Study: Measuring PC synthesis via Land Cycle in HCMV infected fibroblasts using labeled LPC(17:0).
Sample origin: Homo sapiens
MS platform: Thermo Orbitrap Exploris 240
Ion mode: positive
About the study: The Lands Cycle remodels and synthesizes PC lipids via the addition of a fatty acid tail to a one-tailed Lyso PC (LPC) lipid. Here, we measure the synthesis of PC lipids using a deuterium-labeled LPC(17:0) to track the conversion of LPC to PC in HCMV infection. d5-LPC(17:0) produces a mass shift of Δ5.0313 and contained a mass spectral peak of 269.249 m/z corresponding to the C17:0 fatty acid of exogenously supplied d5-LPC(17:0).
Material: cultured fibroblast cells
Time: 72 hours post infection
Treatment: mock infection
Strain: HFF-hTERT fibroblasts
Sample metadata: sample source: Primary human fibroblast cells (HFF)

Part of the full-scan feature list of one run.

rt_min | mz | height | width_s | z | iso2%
10.92 | 774.6000 | 6.8e4 | 8 | - | -
10.92 | 1458.0412 | 5.3e4 | 6 | 1 | -
10.93 | 1480.0231 | 8.1e4 | 10 | 1 | 46
10.99 | 876.8004 | 1.8e5 | 10 | - | -
10.99 | 1101.3101 | 8.4e4 | 4 | 2 | -
11.00 | 1351.3729 | 5.0e5 | 5 | 1 | 76
11.00 | 1350.3723 | 3.6e5 | 5 | - | -
11.02 | 792.7067 | 2.2e5 | 10 | 1 | -
11.02 | 797.6623 | 6.1e4 | 7 | 1 | -
11.03 | 877.8035 | 1.2e5 | 9 | - | -
11.08 | 787.6036 | 1.7e5 | 3 | - | -
11.08 | 813.6837 | 1.6e5 | 3 | - | -
11.08 | 810.5992 | 8.3e4 | 6 | - | -
11.08 | 762.5899 | 7.9e4 | 4 | - | -
11.10 | 864.8003 | 1.3e5 | 8 | - | -
11.11 | 780.7068 | 1.6e5 | 8 | 1 | -
11.13 | 903.8191 | 8.2e4 | 30 | - | -
11.15 | 818.7222 | 1.4e5 | 17 | - | -
11.17 | 1138.3204 | 6.4e4 | 4 | 2 | -
11.18 | 899.7084 | 7.1e5 | 6 | 1 | 18
11.18 | 964.8312 | 2.5e5 | 6 | 1 | 21
11.18 | 936.8000 | 1.7e5 | 5 | 1 | -
11.18 | 915.6823 | 1.6e5 | 6 | 1 | -
11.18 | 921.7642 | 7.4e4 | 7 | - | -
11.18 | 950.8162 | 5.4e4 | 12 | 1 | -
11.19 | 209.1172 | 4.8e5 | 28 | - | -
11.21 | 783.7257 | 3.3e5 | 7 | 1 | -
11.21 | 866.8159 | 3.1e5 | 5 | 1 | 17
11.21 | 787.6782 | 1.1e5 | 6 | 1 | -
11.24 | 885.6716 | 4.3e5 | 4 | 1 | 19
11.24 | 863.6899 | 4.2e5 | 4 | 1 | 25
11.24 | 773.6619 | 2.7e5 | 4 | 1 | -
11.24 | 922.7638 | 2.2e5 | 5 | 1 | 24
11.24 | 838.7846 | 1.5e5 | 6 | 1 | -
11.24 | 441.2977 | 8.8e4 | 79 | - | -
11.25 | 852.8001 | 7.8e5 | 5 | 1 | 21
11.25 | 950.7949 | 3.6e5 | 4 | 1 | -
11.25 | 907.7271 | 1.6e5 | 4 | 1 | -
11.25 | 806.7222 | 1.4e5 | 11 | 1 | -
11.25 | 901.6455 | 7.6e4 | 3 | 1 | -
11.25 | 936.7788 | 6.7e4 | 4 | - | -
11.28 | 1425.3912 | 4.9e5 | 4 | 1 | 96
11.28 | 1424.3906 | 3.4e5 | 4 | - | -
11.28 | 636.5712 | 6.3e4 | 5 | - | -
11.29 | 369.3515 | 2.0e5 | 6 | 1 | -
11.29 | 720.6647 | 1.3e5 | 5 | 1 | -
11.29 | 617.5264 | 1.1e5 | 5 | 1 | -
11.29 | 641.5266 | 9.9e4 | 5 | 1 | -
11.30 | 902.8161 | 1.3e5 | 30 | - | -
11.30 | 819.7257 | 8.3e4 | 20 | - | -
11.32 | 888.8013 | 5.3e4 | 22 | - | -
11.33 | 799.6776 | 3.9e5 | 7 | 1 | 18
11.33 | 864.8004 | 1.9e5 | 7 | 1 | -
11.33 | 836.7690 | 9.9e4 | 7 | 1 | -
11.33 | 815.6516 | 9.2e4 | 6 | 1 | -
11.34 | 1175.3296 | 6.5e4 | 4 | 2 | -
11.37 | 868.7375 | 2.0e5 | 5 | 1 | -
11.37 | 832.7378 | 7.7e4 | 16 | 1 | -
11.37 | 873.6931 | 6.1e4 | 7 | - | -
11.39 | 912.8005 | 1.1e5 | 6 | 1 | -
11.40 | 954.8474 | 8.0e5 | 6 | 1 | 21
11.40 | 875.7085 | 4.0e5 | 6 | 1 | 17
11.40 | 940.8285 | 1.8e5 | 10 | - | -
11.40 | 573.4916 | 6.1e4 | 15 | - | -
11.40 | 379.1306 | 5.5e4 | 43 | - | -
11.41 | 891.6825 | 7.6e4 | 10 | 1 | -
11.44 | 929.8345 | 9.8e4 | 8 | - | -
11.45 | 782.7222 | 6.3e5 | 6 | - | -
11.45 | 866.8158 | 3.8e5 | 5 | 1 | 17
11.45 | 923.7794 | 3.4e5 | 6 | 1 | 24
11.45 | 825.6931 | 3.4e5 | 7 | 1 | 20
11.45 | 890.8157 | 3.0e5 | 7 | 1 | -
11.45 | 952.8314 | 2.5e5 | 12 | 1 | -
11.45 | 844.7374 | 2.0e5 | 7 | 1 | -
11.45 | 862.7842 | 1.3e5 | 8 | 1 | -
11.45 | 968.7688 | 7.8e4 | 4 | 1 | -
11.47 | 938.8154 | 6.0e5 | 6 | 1 | -
11.47 | 917.6979 | 5.1e5 | 6 | 1 | 20
11.47 | 787.6780 | 1.1e5 | 5 | - | -
11.47 | 910.7845 | 7.9e4 | 4 | - | -
11.47 | 841.6665 | 7.9e4 | 7 | 1 | -
11.47 | 467.2211 | 7.7e4 | 229 | - | -
11.47 | 399.3662 | 6.0e4 | 26 | - | -
11.48 | 529.4140 | 5.5e4 | 42 | - | -
11.50 | 551.3561 | 6.0e4 | 61 | - | -
11.51 | 693.5574 | 7.8e5 | 5 | 1 | 14
11.51 | 758.6798 | 1.9e5 | 4 | 1 | -
11.51 | 730.6491 | 1.3e5 | 4 | 1 | -
11.51 | 1212.8386 | 9.3e4 | 3 | 1 | -
11.51 | 715.6128 | 6.3e4 | 3 | - | -
11.51 | 1025.9574 | 5.8e4 | 8 | - | -
11.52 | 709.5313 | 1.8e5 | 4 | 1 | -
11.52 | 924.8358 | 1.4e5 | 9 | 1 | -
11.54 | 1498.4096 | 2.3e5 | 4 | 1 | -
11.54 | 916.8316 | 1.5e5 | 7 | 1 | -
11.54 | 900.8002 | 5.4e4 | 14 | - | -
11.55 | 808.7379 | 6.8e5 | 7 | 1 | -
11.55 | 851.7086 | 2.9e5 | 9 | 1 | 18
11.55 | 631.5422 | 7.6e4 | 5 | 1 | -
11.55 | 868.6856 | 5.4e4 | 7 | - | -
11.56 | 930.8469 | 5.6e5 | 10 | 1 | -
11.56 | 892.8315 | 4.2e5 | 7 | 1 | 20
11.56 | 920.7686 | 1.7e5 | 8 | 1 | -
11.56 | 813.6943 | 1.6e5 | 6 | 1 | -
11.56 | 550.2174 | 5.4e4 | 39 | - | -
11.58 | 888.8001 | 9.7e4 | 12 | 1 | -
11.58 | 850.7845 | 8.0e4 | 12 | 1 | -
11.58 | 882.7528 | 5.4e4 | 8 | 1 | -
11.59 | 722.6804 | 6.0e5 | 5 | 1 | 13
11.59 | 1004.8629 | 8.5e4 | 9 | 1 | -
11.61 | 669.5577 | 3.5e5 | 7 | 1 | -
11.61 | 638.5868 | 2.8e5 | 4 | 1 | -
11.61 | 748.6957 | 2.3e5 | 8 | 1 | 16
11.61 | 659.5160 | 1.3e5 | 5 | - | -
11.61 | 708.6647 | 1.0e5 | 5 | 1 | -
11.61 | 970.7845 | 8.4e4 | 5 | 1 | -
11.61 | 680.6334 | 7.2e4 | 4 | - | -
11.62 | 664.6024 | 3.3e5 | 5 | 1 | -
11.62 | 685.5314 | 9.1e4 | 7 | - | -
11.62 | 302.3053 | 5.7e4 | 50 | - | -
11.65 | 815.7102 | 5.3e4 | 5 | - | -
11.66 | 834.7533 | 5.7e5 | 9 | 1 | 17
11.66 | 919.8501 | 2.5e5 | 6 | - | -
11.66 | 839.7084 | 1.5e5 | 6 | 1 | -
11.66 | 895.8502 | 8.5e4 | 5 | - | -
11.66 | 858.7530 | 6.3e4 | 6 | - | -
11.67 | 942.8472 | 8.0e5 | 7 | 1 | -
11.67 | 866.8157 | 5.7e5 | 4 | 1 | 18
11.67 | 914.8154 | 5.2e5 | 7 | 1 | -
11.67 | 893.6979 | 3.7e5 | 7 | 1 | -
11.67 | 838.7841 | 3.7e5 | 4 | 1 | -
11.67 | 928.8311 | 2.1e5 | 6 | 1 | -
11.67 | 817.6673 | 1.7e5 | 4 | 1 | -
11.67 | 852.8000 | 1.3e5 | 4 | 1 | -
11.67 | 946.7844 | 9.9e4 | 14 | - | -
11.67 | 908.7687 | 8.7e4 | 6 | - | -
11.67 | 886.7845 | 5.3e4 | 7 | - | -
11.70 | 698.6802 | 5.3e5 | 5 | 1 | -
11.70 | 702.6176 | 1.2e5 | 4 | - | -
11.70 | 684.6650 | 1.1e5 | 7 | - | -
11.70 | 635.5158 | 9.4e4 | 5 | - | -
11.71 | 1316.1269 | 4.7e5 | 4 | 1 | -
11.71 | 1216.0945 | 3.2e5 | 3 | 1 | -
11.71 | 614.5865 | 2.9e5 | 5 | 1 | -
11.71 | 573.4398 | 7.9e4 | 27 | - | -
11.73 | 1411.2027 | 3.9e5 | 4 | 1 | 57
11.73 | 697.5911 | 3.6e5 | 4 | 1 | -
11.73 | 728.6335 | 2.6e5 | 4 | 1 | -
11.73 | 787.5605 | 1.8e5 | 4 | 1 | -
11.73 | 777.5312 | 1.1e5 | 3 | - | -
11.73 | 804.5501 | 9.0e4 | 3 | - | -
11.73 | 965.7409 | 8.7e4 | 11 | - | -
11.73 | 523.4718 | 8.3e4 | 7 | - | -
11.73 | 243.2107 | 8.2e4 | 8 | - | -
11.73 | 901.8391 | 8.0e4 | 6 | - | -
11.73 | 435.3216 | 7.4e4 | 36 | - | -
11.73 | 451.3610 | 7.4e4 | 35 | - | -
11.73 | 467.1651 | 7.2e4 | 30 | - | -
11.73 | 410.3476 | 7.1e4 | 43 | - | -
11.74 | 741.6284 | 6.8e5 | 4 | 1 | 19
11.74 | 770.6798 | 4.9e5 | 4 | 1 | -
11.74 | 796.6957 | 4.2e5 | 5 | 1 | -
11.74 | 1416.1578 | 4.1e5 | 4 | 1 | 55
11.74 | 884.7685 | 1.5e5 | 9 | 1 | -
11.74 | 770.6435 | 1.2e5 | 3 | - | -
11.74 | 877.8036 | 8.3e4 | 11 | - | -
11.74 | 900.8359 | 7.8e4 | 8 | - | -
11.74 | 660.3527 | 7.6e4 | 39 | - | -
11.74 | 574.3161 | 6.9e4 | 9 | - | -
11.74 | 209.2012 | 5.3e4 | 40 | - | -
11.76 | 448.2692 | 1.1e5 | 37 | - | -
11.76 | 1109.8497 | 9.8e4 | 4 | 1 | -
11.76 | 665.4599 | 9.7e4 | 26 | - | -
11.76 | 683.3185 | 7.6e4 | 46 | - | -
11.76 | 462.2657 | 7.4e4 | 15 | - | -
11.76 | 288.9218 | 7.1e4 | 19 | - | -
11.76 | 946.8691 | 7.0e4 | 4 | - | -
11.77 | 864.7998 | 6.5e5 | 7 | 1 | -
11.77 | 843.6822 | 3.6e5 | 6 | 1 | -
11.77 | 549.4876 | 1.3e5 | 9 | - | -
11.77 | 895.7004 | 1.0e5 | 8 | - | -
11.77 | 536.1652 | 1.0e5 | 12 | - | -
11.77 | 393.2911 | 8.9e4 | 37 | - | -
11.77 | 1048.8318 | 7.4e4 | 12 | - | -
11.77 | 764.6388 | 6.3e4 | 9 | - | -
11.78 | 940.8314 | 7.4e5 | 6 | 1 | -
11.78 | 919.7134 | 5.7e5 | 6 | 1 | 25
11.78 | 860.7685 | 4.1e5 | 7 | 1 | -
11.78 | 925.7949 | 4.1e5 | 7 | 1 | 37
11.78 | 878.8154 | 2.1e5 | 7 | 1 | -
11.78 | 1343.1468 | 1.2e5 | 3 | - | -
11.78 | 865.7238 | 1.0e5 | 6 | - | -
11.78 | 910.7845 | 9.9e4 | 18 | 1 | -
11.78 | 971.7275 | 9.7e4 | 7 | 1 | -
11.78 | 948.8341 | 8.9e4 | 7 | 1 | -
11.78 | 625.2360 | 7.6e4 | 51 | - | -
11.78 | 429.0886 | 6.4e4 | 14 | - | -
11.78 | 431.2428 | 6.0e4 | 42 | - | -
11.78 | 947.7876 | 5.9e4 | 13 | - | -
11.78 | 741.6791 | 5.8e4 | 4 | - | -
11.80 | 981.8659 | 7.2e5 | 6 | - | -
11.80 | 926.8515 | 4.3e5 | 7 | 1 | 19
11.80 | 1573.4292 | 3.9e5 | 3 | 1 | 82
11.80 | 966.8471 | 2.6e5 | 5 | - | -
11.80 | 1572.4288 | 1.8e5 | 4 | - | -
11.80 | 1027.9722 | 1.6e5 | 7 | 1 | -
11.80 | 964.7374 | 1.4e5 | 13 | - | -
11.80 | 667.6129 | 1.2e5 | 4 | 1 | -
11.80 | 497.3815 | 9.4e4 | 32 | - | -
11.80 | 484.2751 | 8.4e4 | 31 | - | -
11.80 | 599.5031 | 7.9e4 | 11 | - | -
11.80 | 654.6179 | 6.9e4 | 3 | - | -
11.80 | 442.2951 | 6.5e4 | 57 | - | -
11.80 | 551.5032 | 5.9e4 | 11 | - | -
11.80 | 349.2947 | 5.3e4 | 16 | - | -
11.81 | 1263.1715 | 6.3e5 | 4 | 1 | 46
11.81 | 682.6490 | 4.5e5 | 5 | 1 | -
11.81 | 1450.2788 | 1.5e5 | 4 | 1 | -
11.81 | 1035.8338 | 1.5e5 | 5 | - | -
11.81 | 713.5441 | 1.3e5 | 4 | - | -
11.81 | 1892.7028 | 1.3e5 | 3 | - | -
11.81 | 462.1464 | 7.8e4 | 14 | - | -
11.81 | 994.8775 | 7.1e4 | 7 | - | -
11.81 | 490.3890 | 5.9e4 | 43 | - | -
11.81 | 720.4101 | 5.4e4 | 60 | - | -
11.82 | 661.5316 | 5.1e5 | 5 | 1 | -
11.82 | 710.6801 | 4.0e5 | 5 | 1 | -
11.82 | 696.6645 | 1.2e5 | 4 | - | -
11.82 | 878.8313 | 9.2e4 | 4 | - | -
11.82 | 1286.8589 | 8.1e4 | 4 | 2 | -
11.84 | 760.6958 | 3.4e5 | 4 | 1 | -
11.84 | 732.6646 | 2.6e5 | 5 | - | -
11.84 | 1318.1429 | 2.5e5 | 4 | 1 | 46
11.84 | 733.6681 | 2.1e5 | 3 | - | -
11.84 | 1313.1873 | 1.3e5 | 3 | - | -
11.84 | 673.5912 | 8.1e4 | 3 | - | -
11.84 | 702.3994 | 8.1e4 | 23 | - | -
11.84 | 617.4660 | 7.0e4 | 16 | - | -
11.85 | 711.5469 | 3.1e5 | 6 | 1 | -
11.85 | 746.6804 | 1.0e5 | 5 | - | -
11.85 | 225.1961 | 6.5e4 | 9 | - | -
11.85 | 503.4134 | 5.7e4 | 17 | - | -
11.88 | 1006.8782 | 6.5e5 | 4 | 1 | -
11.88 | 927.7394 | 3.5e5 | 5 | 1 | -
11.88 | 886.7842 | 2.0e5 | 19 | 1 | -
11.88 | 992.8627 | 1.3e5 | 5 | 1 | -
11.88 | 964.8315 | 1.1e5 | 5 | 1 | -
11.88 | 943.7138 | 8.4e4 | 5 | 1 | -
11.88 | 493.2583 | 8.1e4 | 16 | - | -
11.88 | 429.0887 | 5.7e4 | 4 | - | -
11.88 | 282.2791 | 5.4e4 | 10 | - | -
11.89 | 890.8155 | 7.4e5 | 7 | 1 | -
11.89 | 869.6979 | 4.1e5 | 7 | 1 | 20
11.89 | 904.8313 | 3.1e5 | 12 | - | -
11.89 | 852.8000 | 1.2e5 | 5 | 1 | -
11.89 | 575.5032 | 9.3e4 | 9 | - | -
11.89 | 728.6332 | 7.3e4 | 4 | - | -
11.89 | 299.0615 | 5.7e4 | 14 | - | -
11.91 | 815.7089 | 3.1e5 | 5 | 1 | -
11.91 | 880.8314 | 2.6e5 | 4 | 1 | -
11.91 | 685.4349 | 8.6e4 | 21 | - | -
11.91 | 936.7998 | 6.9e4 | 16 | - | -
11.92 | 758.6800 | 7.5e5 | 5 | 1 | 14
11.92 | 692.6335 | 5.3e5 | 4 | 1 | -
11.92 | 697.5889 | 4.8e5 | 5 | 1 | 11
11.92 | 776.7274 | 3.6e5 | 4 | 1 | -
11.92 | 743.6440 | 3.3e5 | 5 | 1 | -
11.92 | 772.6958 | 2.4e5 | 4 | 1 | -
11.92 | 699.6066 | 1.5e5 | 4 | 1 | -
11.92 | 1415.2334 | 1.2e5 | 3 | - | -
11.92 | 730.6490 | 1.2e5 | 3 | - | -
11.92 | 789.5758 | 1.1e5 | 4 | - | -
11.92 | 429.1455 | 9.5e4 | 18 | - | -
11.92 | 713.5620 | 7.3e4 | 7 | - | -
11.92 | 537.4876 | 7.2e4 | 9 | - | -
11.92 | 349.2947 | 6.9e4 | 3 | - | -
11.93 | 1370.1738 | 2.8e5 | 4 | 1 | 37
11.93 | 1365.2182 | 1.2e5 | 3 | - | -
11.93 | 813.6832 | 6.3e4 | 25 | - | -
11.93 | 243.2107 | 6.0e4 | 5 | - | -
11.95 | 736.6959 | 4.9e5 | 5 | 1 | -
11.95 | 708.6646 | 3.8e5 | 6 | 1 | -
11.95 | 1320.1583 | 3.4e5 | 4 | 1 | 55
11.95 | 762.7114 | 3.0e5 | 6 | 1 | -
11.95 | 678.6177 | 2.7e5 | 5 | 1 | -
11.95 | 683.5729 | 2.3e5 | 3 | - | -
11.95 | 1315.2028 | 2.1e5 | 5 | 1 | -
11.95 | 748.6956 | 1.9e5 | 5 | 1 | -
11.95 | 722.6802 | 1.5e5 | 5 | - | -
11.95 | 649.5913 | 1.1e5 | 4 | - | -
11.95 | 680.6333 | 8.1e4 | 7 | - | -
11.95 | 405.2102 | 6.8e4 | 48 | - | -
11.95 | 574.3160 | 5.6e4 | 12 | - | -
11.96 | 687.5470 | 5.3e5 | 6 | 1 | 13
11.96 | 1032.8940 | 1.9e5 | 7 | 1 | 22
11.96 | 1278.1898 | 8.9e4 | 4 | - | -
11.96 | 972.7999 | 8.9e4 | 16 | - | -
11.96 | 1332.1587 | 7.7e4 | 3 | 1 | -
11.97 | 948.8001 | 5.1e5 | 6 | 1 | -
11.97 | 712.6959 | 3.2e5 | 4 | 1 | -
11.97 | 1282.1426 | 2.5e5 | 5 | 1 | -
11.97 | 490.2279 | 1.5e5 | 172 | - | -
11.97 | 628.6023 | 1.3e5 | 4 | 1 | -
11.97 | 879.8188 | 1.1e5 | 8 | - | -
11.97 | 953.7559 | 1.1e5 | 6 | 1 | -
11.97 | 787.6033 | 7.8e4 | 18 | - | -
11.97 | 429.2400 | 7.1e4 | 9 | - | -
11.97 | 529.4140 | 5.9e4 | 12 | - | -
11.99 | 841.7240 | 4.6e5 | 7 | 1 | 20
11.99 | 895.7136 | 4.1e5 | 7 | 1 | -
11.99 | 857.6981 | 1.3e5 | 4 | - | -
11.99 | 381.2976 | 5.8e4 | 5 | - | -
11.99 | 835.2377 | 5.4e4 | 11 | - | -
12.00 | 947.7275 | 8.1e4 | 11 | 1 | -
12.00 | 335.2792 | 6.8e4 | 15 | - | -
12.02 | 916.8311 | 6.3e5 | 8 | 1 | -
12.02 | 878.8155 | 2.1e5 | 7 | - | -
12.02 | 966.8471 | 1.5e5 | 8 | - | -
12.02 | 945.7296 | 7.6e4 | 7 | - | -
12.03 | 1008.8938 | 7.1e5 | 6 | 1 | 33
12.03 | 929.7551 | 2.6e5 | 7 | 1 | 26
12.03 | 994.8784 | 2.2e5 | 4 | 1 | -
12.03 | 602.4471 | 7.7e4 | 44 | - | -
12.03 | 964.7175 | 6.5e4 | 9 | - | -
12.03 | 700.2522 | 6.3e4 | 7 | - | -
12.03 | 527.3195 | 5.9e4 | 50 | - | -
12.03 | 713.6476 | 5.5e4 | 12 | - | -
12.04 | 1646.4463 | 1.5e5 | 3 | 1 | -
12.04 | 460.3057 | 9.1e4 | 24 | - | -
12.04 | 467.2620 | 8.2e4 | 10 | - | -
12.06 | 721.5886 | 7.5e5 | 5 | 1 | -
12.06 | 786.7114 | 2.3e5 | 5 | - | -
12.06 | 737.5625 | 2.2e5 | 3 | - | -
12.06 | 696.6646 | 1.8e5 | 4 | 1 | -
12.06 | 904.8312 | 1.7e5 | 7 | - | -
12.06 | 1296.1583 | 1.2e5 | 3 | 1 | -
12.06 | 464.3732 | 9.7e4 | 30 | - | -
12.06 | 676.5510 | 9.5e4 | 6 | - | -
12.06 | 725.6996 | 9.2e4 | 4 | - | -
12.06 | 1291.2018 | 7.9e4 | 3 | - | -
12.06 | 1308.1582 | 6.9e4 | 7 | 1 | -
12.06 | 209.2012 | 6.4e4 | 13 | - | -
12.07 | 942.8470 | 7.3e5 | 8 | 1 | -
12.07 | 928.8139 | 2.0e5 | 7 | 1 | -
12.07 | 937.8034 | 5.8e4 | 9 | - | -
12.08 | 921.7293 | 5.7e5 | 7 | 1 | -
12.08 | 867.7396 | 4.3e5 | 7 | 1 | 18
12.08 | 812.7266 | 1.7e5 | 5 | 1 | -
12.08 | 784.6955 | 1.5e5 | 4 | 1 | -
12.08 | 973.7430 | 7.6e4 | 7 | 1 | -
12.08 | 603.5342 | 6.9e4 | 12 | - | -
12.08 | 799.7145 | 6.9e4 | 6 | - | -
12.08 | 990.7328 | 6.4e4 | 7 | - | -
12.10 | 747.6042 | 7.8e5 | 5 | 1 | 20
12.10 | 763.5780 | 1.8e5 | 5 | - | -
12.10 | 883.7132 | 1.0e5 | 7 | 1 | -
12.10 | 579.4018 | 7.2e4 | 20 | - | -
12.11 | 845.6980 | 6.6e5 | 5 | 1 | -
12.11 | 551.5032 | 4.6e5 | 5 | 1 | -
12.11 | 880.8311 | 4.0e5 | 5 | 1 | -
12.11 | 1504.3265 | 8.0e4 | 4 | 1 | -
12.11 | 470.3686 | 7.3e4 | 40 | - | -
12.11 | 766.5796 | 7.1e4 | 21 | - | -
12.11 | 703.5842 | 6.2e4 | 12 | - | -
12.11 | 1020.8942 | 5.5e4 | 6 | - | -
12.11 | 607.4330 | 5.5e4 | 7 | - | -
12.13 | 897.7120 | 1.5e5 | 6 | 1 | -
12.13 | 914.7015 | 8.2e4 | 8 | - | -
12.13 | 569.3663 | 8.1e4 | 27 | - | -
12.13 | 484.2752 | 6.4e4 | 5 | - | -
12.13 | 490.3161 | 6.1e4 | 22 | - | -
12.13 | 490.3890 | 5.9e4 | 19 | - | -
12.14 | 912.8001 | 1.6e5 | 10 | 1 | -
12.14 | 997.8977 | 8.8e4 | 11 | - | -
12.14 | 974.8155 | 8.0e4 | 10 | - | -
12.14 | 725.3654 | 7.7e4 | 65 | - | -
12.14 | 312.3260 | 7.1e4 | 11 | - | -
12.14 | 952.8224 | 6.9e4 | 8 | - | -
12.14 | 720.4099 | 6.2e4 | 10 | - | -
12.14 | 288.9219 | 6.1e4 | 14 | - | -
12.15 | 1034.9098 | 1.4e5 | 8 | 1 | -
12.15 | 610.4098 | 7.5e4 | 39 | - | -
12.17 | 893.7553 | 1.3e5 | 10 | - | -
12.17 | 719.6437 | 1.1e5 | 7 | - | -
12.17 | 775.7147 | 8.8e4 | 7 | - | -
12.17 | 955.7712 | 8.7e4 | 7 | 1 | -
12.17 | 565.5663 | 8.5e4 | 20 | - | -
12.17 | 774.7111 | 8.4e4 | 11 | - | -
12.17 | 730.6487 | 6.3e4 | 7 | - | -
12.18 | 762.7115 | 4.5e5 | 5 | 1 | -
12.18 | 713.5626 | 4.0e5 | 8 | 1 | -
12.18 | 734.6803 | 3.2e5 | 5 | 1 | -
12.18 | 973.8978 | 2.3e5 | 7 | - | -
12.18 | 675.6066 | 1.6e5 | 5 | 1 | -
12.18 | 503.4136 | 8.0e4 | 5 | - | -
12.18 | 546.3595 | 6.5e4 | 20 | - | -
12.18 | 880.7949 | 5.7e4 | 7 | - | -
12.19 | 1322.1743 | 7.4e5 | 4 | 1 | 46
12.19 | 871.7134 | 7.2e5 | 5 | 1 | -
12.19 | 685.5887 | 1.9e5 | 6 | 1 | -
